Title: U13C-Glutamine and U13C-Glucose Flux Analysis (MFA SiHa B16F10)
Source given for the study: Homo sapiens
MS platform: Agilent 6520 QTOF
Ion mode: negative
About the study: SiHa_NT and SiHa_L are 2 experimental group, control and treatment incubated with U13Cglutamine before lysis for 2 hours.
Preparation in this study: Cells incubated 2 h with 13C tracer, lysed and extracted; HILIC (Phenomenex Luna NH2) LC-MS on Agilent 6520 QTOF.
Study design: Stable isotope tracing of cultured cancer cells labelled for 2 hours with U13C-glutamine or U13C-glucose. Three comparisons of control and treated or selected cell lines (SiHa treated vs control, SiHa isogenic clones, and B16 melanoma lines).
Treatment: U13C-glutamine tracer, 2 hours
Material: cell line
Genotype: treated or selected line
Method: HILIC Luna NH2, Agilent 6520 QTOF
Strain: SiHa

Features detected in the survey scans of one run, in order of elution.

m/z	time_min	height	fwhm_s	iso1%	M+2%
176.936	17.01	3.0e3	10	-	-
408.878	17.01	1.9e3	16	-	-
334.872	17.01	1.7e3	15	-	-
395.868	17.01	1.6e3	66	-	-
514.948	17.01	1.0e3	34	-	-
397.864	17.04	2.0e3	38	-	-
430.833	17.04	1.2e3	42	-	-
275.098	17.06	1.7e3	12	-	-
208.071	17.06	1.3e3	55	-	-
230.912	17.06	1.3e3	29	-	-
211.078	17.06	1.1e3	24	-	-
261.075	17.08	2.1e3	12	-	-
414.871	17.08	1.2e3	18	-	-
260.918	17.08	9.9e2	9	-	-
216.918	17.08	9.9e2	7	-	-
328.836	17.09	1.0e3	28	-	-
247.057	17.11	3.1e3	18	-	-
229.048	17.11	1.4e3	18	-	-
353.858	17.11	1.3e3	31	-	-
410.818	17.11	1.1e3	7	-	-
380.907	17.13	9.9e2	44	-	-
275.103	17.14	1.5e3	15	-	-
193.905	17.14	9.7e2	9	-	-
416.269	17.16	1.4e3	35	-	-
196.995	17.16	1.4e3	8	-	-
271.881	17.16	1.2e3	16	-	-
178.894	17.18	2.1e3	20	-	-
275.881	17.18	1.0e3	27	-	-
117.929	17.21	2.5e3	22	-	-
332.856	17.21	1.6e3	7	-	-
275.884	17.21	1.5e3	26	-	-
351.860	17.23	2.9e3	20	-	-
197.905	17.24	1.6e3	23	-	-
254.959	17.24	1.5e3	22	-	-
233.049	17.24	1.1e3	15	-	-
220.886	17.26	2.3e3	16	-	-
428.837	17.26	2.1e3	26	35	-
310.989	17.26	1.9e3	12	-	-
254.888	17.26	1.4e3	8	-	-
236.948	17.26	1.2e3	17	-	-
